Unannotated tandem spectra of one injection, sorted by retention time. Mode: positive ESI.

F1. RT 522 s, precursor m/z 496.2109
mz;Rel. Int.
105.069;22
107.083;4
121.060;4
123.080;25
124.084;3
127.036;2
133.065;32
134.067;3
147.058;3
149.060;6
151.075;100
152.081;15
163.032;4
169.090;9

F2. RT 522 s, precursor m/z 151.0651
mz;Rel. Int.
65.038;9
67.054;22
68.995;4
77.038;26
79.054;32
80.059;7
81.030;5
81.068;6
91.058;4
93.071;11
95.048;7
95.083;10
103.054;9
105.068;14
107.049;78
108.057;62
109.060;6
121.062;23
122.070;11
123.080;100
124.090;7
135.043;5

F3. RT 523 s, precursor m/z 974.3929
mz;Rel. Int.
123.080;6
133.065;97
134.067;8
151.075;100
152.080;7
167.069;3
169.086;15
285.128;3
299.136;5
311.116;6
313.126;31
314.131;6
317.136;25
318.138;5
329.123;9
331.137;27
461.180;6
479.191;58
480.203;15
496.219;36
497.214;11
498.204;4

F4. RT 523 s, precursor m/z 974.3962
mz;Rel. Int.
123.080;3
133.065;99
134.067;12
149.057;3
151.076;100
152.074;8
167.072;3
169.086;15
299.129;5
311.109;6
313.128;21
314.134;6
317.139;22
318.142;7
329.120;4
331.140;24
332.150;3
461.180;4
479.191;64
480.195;16
496.220;33
497.219;9

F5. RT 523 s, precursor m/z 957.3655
mz;Rel. Int.
105.071;2
123.080;3
133.065;82
134.068;7
149.059;3
151.076;100
152.079;11
169.087;12
295.116;3
299.134;2
311.114;4
313.128;24
314.130;5
317.139;10
318.141;3
331.134;13
332.153;2
463.205;2
479.187;6
480.191;3
481.191;2
611.239;4

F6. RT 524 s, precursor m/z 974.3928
mz;Rel. Int.
123.080;4
133.065;79
134.067;8
135.073;2
149.057;2
151.075;100
152.078;9
167.070;3
169.087;11
295.122;2
311.112;7
313.128;28
314.128;5
317.138;20
318.137;3
329.125;4
331.138;27
332.141;4
479.189;53
480.197;15
496.218;29
497.220;8

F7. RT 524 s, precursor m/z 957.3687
mz;Rel. Int.
105.071;2
123.083;2
133.065;78
134.069;6
151.075;100
152.078;9
169.086;12
170.088;2
295.115;2
299.129;2
311.112;4
313.126;21
314.133;4
317.138;7
318.132;2
329.114;2
331.137;11
332.139;2
463.194;3
475.174;2
479.188;8
611.243;2

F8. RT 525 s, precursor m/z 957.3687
mz;Rel. Int.
105.068;2
123.080;3
133.065;86
134.068;8
149.063;1
151.075;100
152.079;9
169.085;13
295.116;2
299.127;3
311.113;4
313.129;25
314.129;4
317.137;7
318.139;1
329.124;2
331.135;9
463.190;2
479.190;7
480.192;2
481.200;2
611.253;2

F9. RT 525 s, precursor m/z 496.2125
mz;Rel. Int.
81.069;1
95.085;3
105.070;13
106.073;2
107.048;2
123.080;20
124.082;1
127.037;1
133.064;49
134.067;4
148.048;1
149.058;4
151.075;100
152.077;10
169.086;7
170.089;1
313.124;1

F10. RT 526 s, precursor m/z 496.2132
mz;Rel. Int.
81.074;1
93.066;1
95.086;3
105.071;14
123.080;17
124.084;1
127.044;1
128.036;1
131.051;2
133.065;39
133.122;1
134.067;3
145.051;2
149.060;6
151.075;100
152.078;10
169.088;4
259.095;1
295.125;2
313.126;1

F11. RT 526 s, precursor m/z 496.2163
mz;Rel. Int.
81.036;1
95.085;2
105.069;17
106.070;1
123.080;17
124.083;2
131.045;3
133.065;38
134.069;6
149.059;8
151.075;100
152.080;10
163.043;1
169.088;7
295.120;2
313.120;1

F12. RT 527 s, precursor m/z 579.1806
mz;Rel. Int.
103.056;1
105.033;2
119.047;2
127.042;1
131.048;14
132.065;1
147.044;100
148.047;14
149.059;2
163.038;2
165.055;10
177.058;2
201.075;1
222.988;1
253.089;5
291.085;7
291.127;4
292.090;2
293.105;1
309.098;13
310.098;3
311.106;2

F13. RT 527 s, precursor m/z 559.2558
mz;Rel. Int.
119.071;3
131.047;5
147.045;100
148.045;11
163.032;6
165.056;9
175.113;13
177.049;6
291.086;6
309.102;16

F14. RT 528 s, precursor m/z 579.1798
mz;Rel. Int.
105.035;5
119.048;1
131.048;14
147.044;100
148.048;7
149.057;2
163.040;2
165.054;10
166.051;2
253.083;5
254.090;1
291.085;8
292.090;2
309.094;13
310.102;2

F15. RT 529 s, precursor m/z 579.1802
mz;Rel. Int.
105.032;3
119.047;1
127.042;1
131.049;16
132.055;2
147.044;100
148.048;6
149.062;2
165.053;9
249.067;1
253.084;5
291.087;7
292.090;1
309.097;11
310.096;3
439.124;1

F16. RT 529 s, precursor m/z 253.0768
mz;Rel. Int.
67.055;7
69.066;5
71.048;5
81.070;8
85.063;7
91.055;7
95.089;8
99.043;21
120.096;6
121.099;12
123.121;5
125.090;8
131.048;100
133.062;8
133.104;10
135.119;9
145.105;7
147.114;5
148.139;7
159.112;12
161.129;5
189.158;6

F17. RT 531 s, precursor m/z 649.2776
mz;Rel. Int.
97.028;25
98.040;5
133.100;4
147.044;22
148.050;6
149.055;5
167.035;37
187.082;6
191.150;16
192.142;6
209.155;14
215.066;5
261.075;100
262.076;7
279.092;18
280.091;4
302.138;5
309.089;5
323.128;5
323.285;5
490.212;5

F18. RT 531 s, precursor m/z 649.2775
mz;Rel. Int.
97.027;41
133.099;11
134.102;5
147.042;36
149.061;10
159.079;9
167.038;26
171.075;5
175.070;6
191.145;25
209.152;20
210.134;5
243.055;8
261.073;100
262.080;15
279.086;26
280.085;14
302.139;6
349.268;5
423.280;7

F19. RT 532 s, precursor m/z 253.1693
mz;Rel. Int.
71.049;5
81.069;12
85.065;7
95.083;6
97.064;5
99.044;38
100.042;11
105.031;5
105.069;12
109.062;7
109.098;11
119.085;16
121.106;10
131.048;100
135.109;6
147.117;7
159.114;10
178.107;5
179.092;6
179.135;5

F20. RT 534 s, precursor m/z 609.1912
mz;Rel. Int.
85.067;2
97.027;2
105.033;3
131.049;11
133.070;2
145.028;3
177.054;100
178.061;11
179.082;2
195.079;4
253.085;4
301.070;3
321.092;5
339.107;17
340.103;6
512.348;2

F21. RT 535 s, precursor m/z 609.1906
mz;Rel. Int.
105.034;2
131.049;12
132.051;2
145.029;3
163.037;2
177.055;100
178.057;14
179.074;2
195.067;1
253.085;4
279.091;1
301.064;1
321.099;6
322.102;2
339.106;11
339.205;2
340.112;3
469.137;1

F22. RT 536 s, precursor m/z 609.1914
mz;Rel. Int.
105.034;2
131.049;10
145.028;3
149.062;1
177.054;100
178.056;11
179.056;1
195.064;3
253.086;4
301.070;1
321.096;5
339.105;17
340.112;2
340.161;1

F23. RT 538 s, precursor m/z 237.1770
mz;Rel. Int.
69.070;18
81.068;31
93.068;35
95.085;22
97.066;20
105.068;39
107.086;26
109.100;18
111.079;42
119.083;30
121.100;27
123.115;60
135.081;23
135.119;22
149.096;86
159.117;21
161.130;35
163.109;100
189.129;18
204.151;21
219.172;63
220.177;18

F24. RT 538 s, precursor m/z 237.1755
mz;Rel. Int.
69.069;19
81.068;31
93.068;34
95.085;30
105.070;24
107.087;38
109.100;22
111.081;51
119.085;27
121.101;28
123.078;18
123.116;66
135.078;27
135.114;28
145.102;25
149.095;100
150.100;18
159.117;25
161.135;21
163.110;97
204.148;18
219.173;81

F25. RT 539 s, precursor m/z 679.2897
mz;Rel. Int.
97.029;46
133.101;8
167.036;82
168.035;12
177.054;97
178.058;10
191.142;24
192.147;6
209.155;16
210.158;5
212.086;5
245.080;13
273.080;4
291.087;100
291.174;6
292.092;18
301.187;4
309.092;46
310.092;6
339.121;4
471.180;5

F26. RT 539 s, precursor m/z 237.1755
mz;Rel. Int.
79.053;14
81.069;39
93.069;37
95.085;19
105.070;16
107.085;25
111.080;48
121.067;14
121.101;22
123.117;46
135.079;21
135.117;26
145.101;22
149.096;100
159.116;15
161.133;20
163.112;92
164.116;17
176.117;16
189.126;15
204.150;21
219.173;85

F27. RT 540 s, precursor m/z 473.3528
mz;Rel. Int.
105.078;5
163.108;5
177.059;4
193.171;5
219.176;47
220.177;9
237.182;100
238.186;18

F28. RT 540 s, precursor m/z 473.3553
mz;Rel. Int.
95.083;5
219.175;59
220.178;14
237.186;100
238.191;13
239.178;5
345.155;5
394.181;5

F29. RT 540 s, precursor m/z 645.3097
mz;Rel. Int.
97.030;18
139.145;3
148.079;3
167.033;49
168.040;5
168.068;6
177.054;100
178.059;12
189.056;3
245.077;5
253.081;7
271.162;3
273.079;8
291.088;49
292.088;14
309.105;10
310.105;6
311.100;3
339.108;20
340.119;4
351.165;4

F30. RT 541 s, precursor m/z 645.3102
mz;Rel. Int.
97.028;20
145.071;4
163.043;3
167.035;38
167.104;4
168.039;4
177.054;100
178.055;11
179.064;3
195.062;3
207.053;4
245.084;7
253.119;4
291.083;54
292.089;17
309.100;17
310.095;5
339.108;10
340.116;5
352.220;4

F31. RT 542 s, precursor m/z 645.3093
mz;Rel. Int.
97.030;21
98.043;4
105.037;6
145.028;4
167.034;51
168.040;10
177.055;100
178.060;13
188.109;5
207.090;4
245.081;5
273.074;7
291.090;56
292.093;18
293.090;5
309.096;17
339.105;9
340.097;6
351.217;7

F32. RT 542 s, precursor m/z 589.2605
mz;Rel. Int.
145.045;3
147.120;3
149.061;3
175.112;6
177.053;100
178.057;10
195.085;3
321.097;4
339.108;13
340.104;3
370.113;3
572.361;2

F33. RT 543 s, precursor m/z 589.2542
mz;Rel. Int.
149.059;2
175.112;13
177.054;100
178.057;15
195.069;5
203.162;4
205.151;3
233.147;3
259.235;2
321.114;4
339.102;11
340.109;3
394.289;2

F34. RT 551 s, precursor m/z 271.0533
mz;Rel. Int.
77.037;14
79.055;20
91.054;42
93.068;40
97.061;17
103.052;15
105.033;100
105.069;15
119.042;18
119.086;26
121.100;21
135.111;20
145.102;20
153.019;18
153.083;15
159.137;20
161.133;14
201.159;19
237.186;13
258.161;14

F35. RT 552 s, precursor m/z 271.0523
mz;Rel. Int.
78.039;32
91.055;58
93.072;46
105.035;100
106.083;36
109.100;45
121.062;40
122.067;30
134.107;28
153.021;51
159.120;43
207.176;27
219.180;32

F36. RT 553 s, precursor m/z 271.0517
mz;Rel. Int.
81.077;28
93.069;81
103.053;25
105.035;100
119.089;24
121.063;40
121.101;23
135.122;28
145.101;25
149.126;28
153.021;32
157.099;24
201.162;55
219.173;44

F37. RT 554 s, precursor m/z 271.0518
mz;Rel. Int.
79.053;46
91.057;57
93.071;78
105.037;100
107.081;59
121.105;50
147.125;68
153.018;46
153.046;53
159.115;58
161.134;51
201.161;69
217.171;62

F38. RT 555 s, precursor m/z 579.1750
mz;Rel. Int.
125.946;4
131.048;19
145.082;4
147.043;100
148.047;7
253.088;14
273.069;4
309.095;16
309.139;7
326.679;5

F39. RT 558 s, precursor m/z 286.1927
mz;Rel. Int.
71.050;9
72.053;8
81.067;13
83.049;17
99.078;8
101.058;100
102.062;8
107.086;16
121.101;6
123.116;65
127.076;11
129.053;38
133.098;7
134.105;8
141.124;6
145.101;13
153.093;9
166.111;6
173.130;16
191.145;20
193.122;9
251.163;10

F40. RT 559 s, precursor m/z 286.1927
mz;Rel. Int.
81.069;8
83.049;21
85.072;4
93.074;4
95.082;4
99.080;5
101.060;100
102.064;5
107.087;19
121.101;4
123.118;52
124.122;7
127.078;5
129.053;15
133.101;10
147.111;3
149.099;5
153.090;5
173.127;5
191.142;18
209.148;6
233.157;4

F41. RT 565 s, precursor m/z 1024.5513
mz;Rel. Int.
145.049;5
163.061;17
164.065;2
191.181;2
271.071;2
289.091;6
325.113;100
326.116;15
327.108;3
343.111;3
343.198;2
395.384;2
411.356;2
439.354;20
440.363;10
457.361;2
487.163;20
488.171;4
488.250;2
489.159;2
649.315;2

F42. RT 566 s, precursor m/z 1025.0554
mz;Rel. Int.
85.031;4
145.053;3
163.059;23
164.079;2
191.181;4
271.077;3
289.093;6
325.111;100
326.115;10
327.124;4
411.402;2
439.363;16
440.363;7
451.130;2
487.164;19
488.157;6
649.176;3
649.229;4
649.369;2

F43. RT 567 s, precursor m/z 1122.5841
mz;Rel. Int.
145.050;5
163.057;12
289.090;4
325.115;100
326.110;11
439.362;17
439.434;9
440.353;8
487.162;37
487.244;23
488.179;8
488.230;5
649.213;9
1068.706;4
1122.581;7

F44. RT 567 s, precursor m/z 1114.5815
mz;Rel. Int.
163.056;8
307.091;5
325.113;100
326.128;13
439.347;10
440.349;10
487.163;31
488.160;7
505.140;6
505.235;5
649.222;6
960.541;6
962.657;5

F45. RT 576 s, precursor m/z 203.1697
mz;Rel. Int.
67.054;10
69.070;5
81.070;25
91.052;24
93.073;7
95.085;21
105.070;53
106.075;6
107.085;14
109.099;17
110.115;5
117.068;8
119.086;100
121.102;6
123.118;19
131.082;13
133.109;6
143.093;6
145.100;14
147.116;32
159.119;6
173.132;6

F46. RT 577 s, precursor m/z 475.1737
mz;Rel. Int.
65.031;6
79.053;7
85.029;4
95.088;9
97.033;7
105.067;7
107.082;5
121.069;6
123.081;11
127.039;8
133.066;21
134.066;12
145.055;5
145.081;9
151.075;100
152.084;10
163.051;5
173.038;6
231.108;5
403.235;4

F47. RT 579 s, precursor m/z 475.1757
mz;Rel. Int.
73.031;4
85.027;15
95.082;5
97.026;4
101.024;6
105.069;4
107.084;5
109.034;4
127.036;9
131.059;4
133.064;27
134.066;4
145.056;5
151.077;100
152.080;11
163.063;4
187.073;4
191.100;4
295.117;5

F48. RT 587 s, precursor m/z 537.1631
mz;Rel. Int.
69.034;5
93.068;8
94.072;4
97.028;6
105.032;100
109.024;8
121.065;13
123.045;13
124.046;4
127.040;11
131.059;8
145.051;4
146.080;5
149.057;16
231.061;5
249.077;35
249.201;4
250.074;5
253.083;17
255.077;4
267.086;28
268.082;6

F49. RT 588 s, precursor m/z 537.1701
mz;Rel. Int.
69.033;5
81.033;5
85.031;4
97.029;8
99.045;5
105.033;100
106.036;7
109.029;7
121.064;26
123.043;16
127.037;14
131.050;24
145.051;7
149.058;16
207.066;4
249.077;65
250.085;4
253.089;13
267.089;39
267.149;5
268.091;8
387.172;5

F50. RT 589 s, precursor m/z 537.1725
mz;Rel. Int.
69.032;3
85.027;7
88.917;4
97.029;8
103.054;9
105.032;100
106.037;7
109.028;7
121.067;16
123.044;13
127.040;19
131.049;28
132.052;5
145.048;8
149.059;22
231.066;5
249.075;54
250.079;12
253.083;11
267.087;32
268.086;6
314.254;3

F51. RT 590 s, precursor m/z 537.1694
mz;Rel. Int.
77.038;3
85.028;4
91.053;3
97.029;5
103.054;5
105.033;100
106.037;6
109.025;7
121.065;17
123.044;10
127.040;16
131.048;12
132.051;5
145.049;5
149.064;13
249.074;49
250.079;13
253.084;6
254.095;3
267.086;35
268.086;5
398.182;3

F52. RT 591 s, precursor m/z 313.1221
mz;Rel. Int.
65.040;5
79.055;7
85.030;7
91.052;5
95.085;15
105.068;19
107.052;6
107.085;8
133.065;19
134.111;6
151.074;100
152.075;10
159.113;6
203.140;6

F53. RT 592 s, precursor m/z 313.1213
mz;Rel. Int.
79.054;6
85.028;5
95.082;6
105.070;17
107.086;10
123.081;8
133.064;27
133.096;8
151.075;100
152.087;4
161.127;4

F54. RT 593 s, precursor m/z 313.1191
mz;Rel. Int.
69.034;5
79.055;10
91.054;12
95.083;13
105.071;22
107.082;11
109.062;6
123.082;11
133.066;25
151.078;100
152.076;11
211.111;6

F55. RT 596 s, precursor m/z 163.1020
mz;Rel. Int.
77.038;7
78.038;6
79.051;11
81.083;7
89.039;5
91.054;19
103.054;5
105.068;11
107.049;100
118.066;8
119.083;15
129.063;5

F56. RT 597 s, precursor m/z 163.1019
mz;Rel. Int.
62.025;5
77.038;16
79.050;10
89.036;10
91.054;9
105.069;7
107.049;100
108.052;11

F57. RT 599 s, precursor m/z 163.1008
mz;Rel. Int.
77.037;13
79.056;7
84.946;4
91.062;4
107.049;100
108.053;10
115.047;4

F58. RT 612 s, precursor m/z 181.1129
mz;Rel. Int.
67.054;19
69.069;13
77.038;14
79.055;24
81.071;22
91.055;29
93.070;94
95.086;24
97.064;12
105.069;33
107.085;100
109.099;17
111.049;10
119.086;27
121.063;12
121.100;42
125.057;10
135.116;75
139.077;12
145.100;18
163.111;29
164.113;9

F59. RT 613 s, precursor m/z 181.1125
mz;Rel. Int.
67.053;17
69.033;7
69.070;10
77.040;12
79.053;37
81.070;12
91.055;33
93.070;62
95.085;25
105.067;34
106.078;10
107.085;100
108.089;9
111.044;9
119.084;13
121.065;23
121.101;34
125.058;8
135.116;61
139.076;10
145.101;12
163.108;35

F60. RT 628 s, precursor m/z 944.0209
mz;Rel. Int.
85.029;9
127.039;12
145.049;23
163.059;35
164.063;9
165.103;5
191.181;13
203.177;6
289.080;7
325.112;100
325.219;5
326.107;13
327.110;5
411.355;7
439.355;81
440.369;27
441.353;6
455.351;4
457.368;6
458.372;5
487.148;8
619.407;6

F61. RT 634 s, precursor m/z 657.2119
mz;Rel. Int.
105.035;17
109.025;7
109.069;6
127.035;7
133.064;5
145.031;7
151.075;7
161.061;6
177.055;100
178.054;9
179.070;68
180.075;6
195.064;20
196.073;5
197.083;43
249.074;47
267.086;44
268.085;14
295.323;7
340.101;6
427.137;6
445.150;8

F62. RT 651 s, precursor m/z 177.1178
mz;Rel. Int.
77.037;13
91.056;13
93.070;11
105.069;5
121.065;100
122.070;9
122.095;6
133.951;4

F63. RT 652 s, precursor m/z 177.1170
mz;Rel. Int.
77.042;4
91.055;12
91.114;3
93.071;13
103.056;3
107.083;3
121.065;100
122.068;4

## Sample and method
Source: Eremophila ciliata
MS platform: micrOTOF-Q II
Preparation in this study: Leaf material extracted (weight normalised), 50% acetonitrile extract, LC-MS/MS on micrOTOF-Q II, used for feature-based molecular networking.
Study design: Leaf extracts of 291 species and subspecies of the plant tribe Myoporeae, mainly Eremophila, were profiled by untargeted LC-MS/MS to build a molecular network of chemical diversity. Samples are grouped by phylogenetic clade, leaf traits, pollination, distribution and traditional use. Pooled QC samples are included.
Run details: setting: southwestern temperate; phylogenetic clade: h; material: leaf extract
Study: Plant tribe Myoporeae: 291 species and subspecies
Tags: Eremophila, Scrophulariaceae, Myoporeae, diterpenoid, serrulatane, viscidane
